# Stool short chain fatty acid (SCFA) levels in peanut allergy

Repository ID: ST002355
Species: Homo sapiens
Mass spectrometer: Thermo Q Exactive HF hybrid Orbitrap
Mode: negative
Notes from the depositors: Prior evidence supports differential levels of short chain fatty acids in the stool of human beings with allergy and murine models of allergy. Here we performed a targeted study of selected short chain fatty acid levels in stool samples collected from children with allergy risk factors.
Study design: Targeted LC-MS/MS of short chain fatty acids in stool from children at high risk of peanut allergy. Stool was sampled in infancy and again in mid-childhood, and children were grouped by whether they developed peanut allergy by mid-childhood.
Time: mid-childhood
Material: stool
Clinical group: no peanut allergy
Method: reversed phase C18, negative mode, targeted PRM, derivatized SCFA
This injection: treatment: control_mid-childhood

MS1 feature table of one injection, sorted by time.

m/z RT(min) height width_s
355.8559 6.34 6.6e3 26
483.8550 6.34 4.8e3 5
287.9132 6.34 4.7e3 7
475.8606 6.34 4.7e3 5
180.9298 6.35 1.2e4 5
226.9276 6.35 8.2e3 47
377.8444 6.35 5.5e3 10
248.8917 6.35 5.0e3 13
365.9028 6.35 4.7e3 4
174.9149 6.35 2.3e4 5
235.8626 6.35 1.3e4 15
339.8851 6.35 9.0e3 19
270.9489 6.35 6.3e3 54
318.8754 6.35 5.7e3 15
184.9499 6.35 4.7e3 8
199.8993 6.36 1.2e4 2
377.8581 6.36 6.0e3 7
154.9275 6.36 5.1e3 7
184.9183 6.36 8.8e3 24
337.1160 6.36 8.0e3 3
280.0079 6.36 5.6e3 14
235.9626 6.36 5.3e3 4
278.0786 6.37 5.4e3 4
194.9664 6.37 4.8e3 13
266.0787 6.38 7.2e3 3
396.0514 6.38 6.0e3 3
180.8124 6.38 6.9e3 4
369.9224 6.38 5.3e3 6
166.0139 6.38 5.0e3 7
228.9942 6.38 4.6e3 8
220.0363 6.39 8.9e3 3
165.9300 6.39 5.1e3 11
182.9212 6.39 1.9e4 3
345.1349 6.39 1.6e4 2
228.9636 6.39 9.4e3 9
411.8819 6.39 5.2e3 2
155.0455 6.40 4.9e3 7
181.0161 6.40 1.2e4 6
180.8123 6.40 8.0e3 16
160.8414 6.40 6.7e3 61
198.9223 6.40 5.3e3 10
199.8991 6.41 1.0e4 3
458.8627 6.41 6.3e3 31
216.9371 6.41 5.5e3 25
174.0016 6.42 9.4e3 64
324.9085 6.42 5.7e3 2
224.8829 6.42 5.6e3 6
433.8374 6.42 5.0e3 5
481.8775 6.42 5.0e3 10
222.9195 6.42 4.8e3 3
390.8927 6.42 5.5e3 29
174.9970 6.42 2.4e4 7
280.9387 6.42 6.6e3 11
434.8738 6.42 4.8e3 7
333.8956 6.43 7.4e3 25
301.0311 6.43 7.2e3 52
151.0393 6.43 7.1e3 62
295.9057 6.43 5.5e3 5
380.9235 6.43 5.5e3 31
183.9127 6.43 5.3e3 5
233.9182 6.43 5.1e3 3
182.9211 6.44 2.3e4 4
207.8366 6.44 1.4e4 63
348.8598 6.44 4.7e3 5
324.9431 6.45 7.9e3 28
355.8940 6.45 5.3e3 28
226.9003 6.45 5.2e3 4
186.9336 6.45 6.0e3 27
271.9023 6.45 5.3e3 10
252.9969 6.46 1.6e4 65
180.9301 6.46 1.1e4 7
199.8992 6.46 1.1e4 4
204.9367 6.46 5.9e3 39
453.9272 6.46 5.3e3 12
166.0133 6.46 4.7e3 4
489.8303 6.46 6.8e3 55
356.9247 6.46 5.5e3 4
174.9335 6.46 4.6e3 4
341.9062 6.47 5.2e3 13
168.9233 6.47 9.9e3 64
220.9128 6.47 5.6e3 13
475.8607 6.47 5.0e3 6
366.0408 6.48 6.2e3 4
189.0529 6.48 5.9e3 15
327.0589 6.48 4.9e3 2
174.9150 6.49 2.3e4 10
303.1105 6.49 1.8e4 3
182.9210 6.49 1.6e4 2
256.9374 6.49 5.3e3 38
290.9496 6.49 4.9e3 21
237.9077 6.49 4.7e3 12
246.8866 6.49 1.3e4 63
199.8991 6.49 1.1e4 2
207.8778 6.49 6.1e3 19
288.9150 6.49 5.7e3 15
166.0138 6.50 5.8e3 5
380.0566 6.50 7.6e3 4
421.8430 6.50 5.5e3 17
324.9087 6.50 5.2e3 11
165.9300 6.50 4.9e3 17
